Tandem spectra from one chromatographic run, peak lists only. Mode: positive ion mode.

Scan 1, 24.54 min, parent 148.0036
Product m/z|I
131.060|184
72.081|140
66.035|123
60.081|999

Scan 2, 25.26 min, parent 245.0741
Product m/z|I
245.073|999
215.085|119
176.982|65
158.083|375
41.038|63

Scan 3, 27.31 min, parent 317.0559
Product m/z|I
317.055|999
299.057|62
271.052|640
258.043|131
254.155|46
243.054|74
228.182|44
213.044|93
204.143|34
170.213|32
138.048|48
132.987|23

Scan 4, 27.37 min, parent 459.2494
Product m/z|I
442.789|41
416.218|42
327.923|45
310.176|31
214.144|37
177.111|38
166.148|73
135.079|128
119.087|190
45.045|999

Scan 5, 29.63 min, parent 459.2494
Product m/z|I
415.208|63
367.801|99
341.036|44
331.122|40
329.162|46
293.135|33
277.101|54
162.049|40
136.081|45
135.080|173
133.084|39
119.085|234
111.043|55
60.055|50
46.048|54
45.045|999

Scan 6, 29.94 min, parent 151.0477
Product m/z|I
109.075|450
92.049|271
81.069|431
45.035|999

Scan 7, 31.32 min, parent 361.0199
Product m/z|I
361.019|999
313.285|14
299.112|39
271.125|15
212.165|122
135.979|54
132.891|15
107.068|17
59.061|63
45.045|65

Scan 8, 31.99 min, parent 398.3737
Product m/z|I
340.771|32
267.230|45
193.082|109
151.146|212
131.073|57
85.065|74
45.046|999

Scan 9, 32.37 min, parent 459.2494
Product m/z|I
427.220|39
347.170|74
322.315|113
305.924|67
289.127|74
261.216|81
253.104|71
214.141|75
135.079|218
119.085|196
101.028|35
73.029|64
46.041|92
45.045|999

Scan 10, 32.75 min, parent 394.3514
Product m/z|I
394.348|230
377.290|151
358.195|327
321.164|482
278.176|258
195.214|163
195.122|999
133.085|222
101.056|289
89.102|41
89.061|971
73.070|93
45.065|60
45.034|642

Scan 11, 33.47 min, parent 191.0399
Product m/z|I
191.037|985
173.022|322
162.968|302
150.111|41
150.065|999
130.048|366
107.085|424
62.983|315

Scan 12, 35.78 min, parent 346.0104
Product m/z|I
346.013|86
303.028|129
302.037|92
302.017|110
298.307|152
285.014|117
259.031|180
258.031|741
243.005|159
230.000|85
215.044|45
214.039|78
212.024|253
199.014|181
198.006|109
187.052|247
186.044|117
186.008|130
171.059|97
171.022|59
169.042|46
168.035|223
158.995|158
157.013|86
155.021|105
143.975|103
143.003|71
140.003|120
133.084|45
126.997|51
125.988|66
115.977|56
113.988|47
112.100|999
85.027|105
70.065|186

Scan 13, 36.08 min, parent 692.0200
Product m/z|I
692.020|863
648.476|49
648.029|289
647.014|163
639.688|43
634.062|47
630.021|31
604.035|176
590.011|62
589.011|51
587.044|117
586.027|510
574.020|52
568.004|64
567.249|48
560.037|34
560.001|54
542.026|70
532.298|75
498.047|85
480.279|74
415.010|61
402.007|63
401.936|73
398.981|148
366.301|86
348.187|74
348.023|55
347.018|999
346.008|83
303.023|75
294.092|40
143.026|155

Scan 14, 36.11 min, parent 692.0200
Product m/z|I
692.016|999
658.279|44
657.974|33
650.027|54
648.601|51
648.023|599
640.029|37
633.887|140
630.020|83
604.041|225
587.027|268
586.527|32
586.023|438
578.929|55
574.012|108
568.003|100
561.058|37
560.045|43
545.031|48
542.024|77
516.054|69
501.023|148
498.045|169
482.294|62
472.060|87
470.050|53
457.999|153
444.989|37
441.740|108
426.057|95
385.031|111
348.017|93
347.015|887
303.018|91
302.011|60
259.040|65

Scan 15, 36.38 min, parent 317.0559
Product m/z|I
317.057|999
299.046|138
272.048|38
271.051|962
257.031|113
254.866|59
243.053|172
227.060|48
226.129|53
213.047|299
199.065|44
171.110|36
157.093|35

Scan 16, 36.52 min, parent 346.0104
Product m/z|I
303.027|94
302.021|254
273.954|36
259.035|117
258.029|508
257.019|58
256.029|37
243.003|102
229.997|83
228.999|47
215.048|75
214.043|47
213.026|39
212.022|156
200.966|47
200.018|41
199.986|38
199.017|88
197.035|62
196.031|35
195.020|50
187.054|109
186.044|134
186.007|105
183.991|53
171.993|41
168.030|55
158.994|40
154.016|35
143.001|43
140.001|55
113.105|73
112.992|87
112.099|999
111.091|35
70.064|73

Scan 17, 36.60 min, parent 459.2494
Product m/z|I
252.201|36
119.086|229
60.062|52
46.048|175
45.046|999

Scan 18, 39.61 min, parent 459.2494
Product m/z|I
441.807|48
415.199|45
309.189|56
267.208|49
263.022|115
247.978|41
181.082|81
133.085|59
122.030|36
121.099|63
119.086|164
45.045|999

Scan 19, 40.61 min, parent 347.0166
Product m/z|I
347.012|77
328.999|102
328.861|44
303.024|518
298.303|85
285.012|184
284.292|128
259.034|999
257.021|561
243.004|86
241.981|73
241.024|257
231.917|67
215.044|417
215.020|65
213.029|118
199.011|83
197.033|244
195.023|99
187.999|145
187.052|948
171.055|278
169.042|169
165.009|111
159.995|131
159.022|83
153.010|184
143.977|101
140.959|44
113.989|125
113.108|696
112.100|217
100.045|70
99.983|52
86.061|134
40.962|83

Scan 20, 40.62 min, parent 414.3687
Product m/z|I
367.806|32
366.407|37
335.288|55
214.171|87
209.073|51
177.107|57
135.080|102
133.065|101
129.054|66
119.084|600
85.028|42
71.086|37
59.059|43
45.045|999

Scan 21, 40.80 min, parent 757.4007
Product m/z|I
757.400|999
749.435|13
739.378|64
713.972|29
713.898|6
712.971|21
710.344|6
671.976|33
668.973|30
660.389|6
660.320|78
638.542|9
635.038|41
603.007|23
601.307|12
582.008|34
520.125|8
469.219|9
415.710|7
412.964|40
209.139|11
184.072|88
59.060|63

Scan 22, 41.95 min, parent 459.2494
Product m/z|I
442.792|119
441.342|37
376.830|54
367.801|99
361.844|64
361.018|236
181.078|48
127.037|66
123.080|56
119.087|251
46.048|156
45.045|999

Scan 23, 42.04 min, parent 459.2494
Product m/z|I
459.252|33
441.805|51
378.996|30
361.012|52
315.181|48
281.142|37
240.127|115
185.156|80
153.861|49
135.078|122
119.084|231
107.086|52
45.045|999

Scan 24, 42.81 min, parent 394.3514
Product m/z|I
359.009|76
358.008|410
351.174|276
312.913|46
309.140|149
274.993|39
274.951|290
269.175|165
195.120|999
177.112|303
171.114|37
158.104|216
89.058|346
86.095|473
45.032|71

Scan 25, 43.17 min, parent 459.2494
Product m/z|I
425.226|30
413.121|42
366.809|34
361.019|52
216.139|32
209.099|36
135.081|43
131.071|48
119.084|104
74.095|42
45.045|999

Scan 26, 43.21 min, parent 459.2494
Product m/z|I
442.806|33
439.135|98
415.205|102
361.005|39
290.989|144
244.138|93
227.113|116
214.112|42
200.123|50
183.102|126
137.093|62
135.078|98
134.086|53
119.086|552
81.028|70
45.045|999

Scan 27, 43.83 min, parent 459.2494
Product m/z|I
459.251|101
441.802|99
413.801|57
327.119|33
255.082|32
135.081|44
133.082|59
120.088|45
119.083|178
45.045|999

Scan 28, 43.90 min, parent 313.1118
Product m/z|I
313.112|999
255.131|20
255.098|46
254.103|20
252.107|37
251.160|69
251.111|116
229.134|63
204.004|41
195.057|47
167.953|28
158.090|76
153.047|41
131.082|74
95.116|8
95.085|134
91.053|133
87.053|57
81.018|28

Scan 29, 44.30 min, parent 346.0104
Product m/z|I
303.025|573
302.195|50
302.017|206
298.301|64
284.297|62
259.038|55
258.027|880
257.022|123
243.004|496
229.998|131
214.037|282
213.035|81
212.025|427
200.965|73
199.014|492
198.011|49
196.030|171
187.054|118
186.043|83
186.006|176
185.030|100
185.001|106
183.989|104
171.055|54
168.032|375
153.011|52
144.008|60
143.002|211
140.004|148
127.005|67
113.962|81
113.106|152
112.098|999
88.077|107
70.066|102
55.053|66

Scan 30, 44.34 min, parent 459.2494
Product m/z|I
442.791|42
441.803|133
213.072|57
197.080|45
135.079|286
120.087|52
119.085|403
118.086|32
74.096|144
46.049|60
45.045|999

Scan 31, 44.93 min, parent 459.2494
Product m/z|I
412.986|54
361.021|70
357.146|45
210.184|107
187.160|43
120.089|94
119.084|221
59.061|140
45.045|999

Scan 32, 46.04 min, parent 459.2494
Product m/z|I
441.805|56
361.022|59
329.156|42
165.094|44
135.080|131
123.042|38
119.086|123
69.033|114
59.059|38
45.045|999

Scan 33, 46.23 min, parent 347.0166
Product m/z|I
303.028|563
302.017|54
299.314|179
285.014|318
284.966|239
283.203|191
259.033|310
257.016|102
243.008|53
241.025|863
215.046|908
213.030|360
211.015|148
199.016|229
197.038|353
187.925|35
187.053|999
186.044|178
185.054|140
176.117|165
171.058|560
169.042|50
157.976|304
157.040|272
156.985|288
153.013|635
151.083|191
141.988|249
141.004|53
127.006|81
115.121|196
113.109|443
112.099|206
89.060|170
83.953|189

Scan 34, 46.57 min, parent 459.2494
Product m/z|I
387.121|61
379.333|32
360.324|78
295.114|216
241.224|74
197.073|39
195.844|37
119.085|999
89.058|209
46.048|126
45.045|621

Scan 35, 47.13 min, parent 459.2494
Product m/z|I
441.799|58
390.970|66
361.016|116
351.960|45
175.117|60
172.129|71
135.080|35
119.083|287
70.066|78
45.045|999

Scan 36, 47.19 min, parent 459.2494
Product m/z|I
442.792|40
119.084|156
109.061|46
100.045|56
89.058|107
45.046|999

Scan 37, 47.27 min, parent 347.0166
Product m/z|I
347.013|580
312.354|61
307.042|75
304.038|141
304.003|99
303.029|946
299.309|55
299.290|45
286.998|117
285.017|395
259.033|753
258.029|172
257.012|167
242.998|236
241.018|123
231.136|343
215.047|460
213.030|319
212.017|152
201.976|243
201.135|245
199.018|688
198.019|103
197.035|213
188.029|426
187.053|983
157.002|168
155.026|42
153.007|179
141.102|266
122.076|79
114.969|117
113.147|38
113.108|999
77.080|82
71.068|299

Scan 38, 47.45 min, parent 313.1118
Product m/z|I
313.112|999
296.075|41
269.116|31
268.087|69
255.107|124
254.888|7
254.869|29
253.102|30
251.115|14
234.135|103
224.098|45
209.103|25
204.146|27
194.090|37
182.031|16
181.082|57
160.878|12
154.057|26
123.084|18
123.051|76
113.068|33
95.084|43
91.053|96
55.074|7
55.052|58

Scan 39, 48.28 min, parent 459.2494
Product m/z|I
453.496|74
441.241|145
387.119|123
243.939|74
181.073|110
171.957|45
135.078|229
133.094|73
119.082|77
45.045|999

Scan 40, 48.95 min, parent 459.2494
Product m/z|I
441.802|44
414.276|39
413.806|88
361.012|118
346.976|102
301.996|40
241.226|165
147.054|114
145.098|140
133.080|30
120.087|122
119.087|303
111.044|45
83.084|122
45.045|999

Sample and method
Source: Homo sapiens
MS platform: 6545 Q-TOF LC/MS
Dose: 5 uL injection
Dataset: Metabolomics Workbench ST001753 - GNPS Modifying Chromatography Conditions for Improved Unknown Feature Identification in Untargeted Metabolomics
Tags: GNPS
